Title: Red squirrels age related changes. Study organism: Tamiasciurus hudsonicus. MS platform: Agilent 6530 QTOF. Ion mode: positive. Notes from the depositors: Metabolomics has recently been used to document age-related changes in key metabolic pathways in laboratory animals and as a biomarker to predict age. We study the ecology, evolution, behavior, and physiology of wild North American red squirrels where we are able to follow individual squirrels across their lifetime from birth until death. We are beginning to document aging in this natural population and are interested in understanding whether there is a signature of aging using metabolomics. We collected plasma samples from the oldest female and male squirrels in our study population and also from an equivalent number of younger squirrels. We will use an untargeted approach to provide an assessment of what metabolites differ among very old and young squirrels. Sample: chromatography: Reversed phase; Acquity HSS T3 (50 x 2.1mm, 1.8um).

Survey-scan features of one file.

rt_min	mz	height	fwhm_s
26.75	800.662	3.6e3	8
26.75	923.758	3.3e3	12
26.76	690.452	4.5e3	6
26.76	904.767	3.4e3	9
26.76	676.477	3.0e3	6
26.77	317.242	7.6e3	6
26.77	930.780	6.6e3	46
26.77	626.572	4.6e3	7
26.77	339.290	4.2e3	6
26.77	800.656	3.0e3	11
26.78	612.557	2.2e4	6
26.78	640.590	1.2e4	7
26.78	627.557	4.1e3	6
26.78	633.488	3.9e3	6
26.78	679.484	3.6e3	4
26.78	595.528	3.1e3	6
26.78	651.452	3.0e3	6
26.79	313.274	5.3e3	6
26.79	675.471	4.5e3	6
26.79	796.649	4.4e3	10
26.79	685.543	3.8e3	4
26.80	903.750	6.1e3	9
26.80	874.683	4.2e3	8
26.80	816.662	8.3e3	5
26.80	667.530	4.7e3	17
26.80	736.569	3.0e3	7
26.81	901.729	1.1e4	32
26.81	902.766	7.4e3	30
26.81	727.565	4.9e3	11
26.81	897.712	3.2e3	4
26.82	824.655	1.8e4	7
26.85	846.638	1.2e4	7
26.87	838.656	6.6e3	8
26.87	427.320	3.1e3	9
26.88	435.306	5.0e3	7
26.89	426.320	1.7e4	8
26.89	908.608	1.0e4	8
26.90	721.575	4.2e3	19
26.90	896.635	3.2e3	3
26.90	435.807	3.1e3	9
26.91	823.667	6.5e3	8
26.96	921.744	4.3e3	30
26.97	696.579	3.0e3	23
26.98	924.780	3.2e3	29
26.99	919.738	1.5e4	28
26.99	891.739	3.7e3	10
27.00	669.559	1.1e4	64
27.00	872.664	8.0e3	7
27.00	695.576	5.6e3	36
27.01	850.674	2.4e4	9
27.01	873.693	7.5e3	27
27.01	839.699	5.0e3	9
27.01	923.761	3.4e3	9
27.02	917.730	4.3e3	32
27.03	882.761	1.4e4	113
27.03	893.727	9.7e3	36
27.04	909.552	3.6e3	7
27.05	789.685	7.2e3	8
27.05	904.781	4.9e3	7
27.05	898.765	3.0e3	9
27.06	875.710	1.9e4	50
27.06	874.688	6.6e3	15
27.06	176.953	5.1e3	184
27.06	743.564	4.9e3	16
27.06	827.700	2.3e4	7
27.06	849.679	5.2e3	12
27.06	758.221	3.0e3	7
27.07	876.725	1.2e4	38
27.07	705.560	3.7e3	7
27.08	763.180	4.0e3	7
27.09	638.573	1.3e4	7
27.09	666.606	8.6e3	8
27.09	330.250	5.2e3	6
27.09	339.290	3.9e3	7
27.09	652.590	3.0e3	8
27.10	603.536	1.9e4	7
27.10	725.551	3.9e3	32
27.11	885.714	3.4e3	6
27.11	891.733	3.5e3	3
27.12	668.547	3.0e3	4
27.13	826.673	5.3e3	12
27.13	693.544	3.7e3	7
27.16	420.320	1.0e4	9
27.17	896.622	6.1e3	6
27.17	923.734	3.6e3	7
27.19	837.683	7.6e3	7
27.20	815.701	1.2e4	10
27.22	865.723	3.0e3	51
27.24	927.767	3.5e3	20
27.24	923.757	3.1e3	13
27.25	908.776	1.9e4	91
27.26	881.758	2.3e4	120
27.28	735.582	1.0e4	30
27.28	909.768	8.2e3	74
27.28	631.528	3.2e3	6
27.29	902.795	5.0e3	9
27.30	656.597	4.3e3	6
27.32	182.971	5.7e3	21
27.33	828.703	4.9e3	11
27.33	673.586	3.1e3	45
27.36	671.576	1.7e4	33
27.36	734.645	8.0e3	37
27.36	910.756	3.6e3	32
27.36	909.550	3.2e3	44
27.37	918.734	3.5e3	80
27.38	413.269	4.4e3	76
27.41	713.577	1.5e4	33
27.41	898.748	5.3e3	7
27.41	143.031	3.4e3	50
27.41	867.729	3.1e3	32
27.43	917.729	5.3e3	32
27.44	751.567	3.2e3	31
27.45	834.680	1.4e4	7
27.46	812.694	6.2e3	8
27.49	696.609	3.0e3	7
27.52	710.645	7.8e3	21
27.52	631.532	3.4e3	8
27.53	647.578	4.6e3	19
27.53	368.340	3.4e3	20
27.54	853.700	5.0e3	14
27.56	852.686	7.5e3	12
27.56	573.429	5.6e3	7
27.56	367.336	1.0e4	21
27.57	727.564	2.2e4	11
27.59	644.596	1.2e4	8
27.59	622.613	1.2e4	8
27.59	604.601	7.8e3	7
27.61	696.621	3.2e3	13
27.62	182.969	5.1e3	7
27.64	895.731	3.3e3	39
27.65	828.702	4.4e3	10
27.67	912.752	8.2e3	44
27.67	902.803	4.6e3	22
27.70	182.971	5.2e3	60
27.71	911.738	1.2e4	26
27.71	943.739	3.9e3	60
27.73	913.757	3.5e3	40
27.74	893.730	4.8e3	35
27.80	648.630	1.5e4	7
27.80	630.620	8.3e3	7
27.81	672.582	8.7e3	43
27.81	671.594	2.2e4	10
27.81	867.737	3.1e3	77
27.84	803.695	3.4e3	10
27.86	954.769	7.3e3	123
27.86	880.743	3.5e3	73
27.86	727.566	1.5e4	9
27.87	823.680	1.4e4	39
27.87	917.729	4.8e3	27
27.89	900.792	5.1e3	23
27.89	913.777	3.5e3	6
27.91	953.759	1.1e4	123
27.91	743.562	4.0e3	26
27.91	918.724	3.2e3	5
27.96	910.626	8.7e3	7
27.97	427.327	1.4e4	9
27.98	911.712	9.0e3	4
27.98	895.665	5.8e3	4
28.00	900.764	4.9e3	4
28.01	902.793	3.2e3	5
28.03	913.790	3.5e3	56
28.05	619.529	2.0e4	7
28.06	926.817	8.7e3	75
28.07	927.806	6.4e3	98
28.07	955.773	5.0e3	164
28.11	870.739	3.8e3	90
28.12	711.627	6.6e3	3
28.12	841.714	3.8e3	14
28.15	630.619	4.6e3	8
28.16	670.609	1.1e4	9
28.16	648.624	1.1e4	8
28.20	711.641	7.1e3	16
28.20	690.585	3.7e3	21
28.21	368.340	3.1e3	18
28.21	370.356	1.0e4	21
28.21	876.707	8.7e3	12
28.21	696.625	4.5e3	21
28.21	901.796	3.8e3	7
28.22	869.724	5.6e3	52
28.23	367.337	9.5e3	20
28.24	710.646	1.3e4	20
28.26	647.580	6.5e3	15
28.26	697.617	3.1e3	24
28.30	633.509	7.1e3	9
28.31	701.553	5.4e3	26
28.32	898.785	1.7e4	74
28.32	634.510	3.2e3	10
28.34	606.618	4.1e3	8
28.36	902.756	4.7e3	6
28.37	155.003	3.9e3	256
28.40	647.571	6.5e3	5
28.42	669.568	3.4e3	15
28.43	647.561	6.9e3	6
28.45	912.798	4.4e3	46
28.46	672.589	4.6e3	25
28.46	605.552	4.2e3	10
28.46	852.687	1.1e4	11
28.48	618.621	5.1e3	10
28.48	637.637	3.9e3	8
28.48	143.031	3.1e3	58
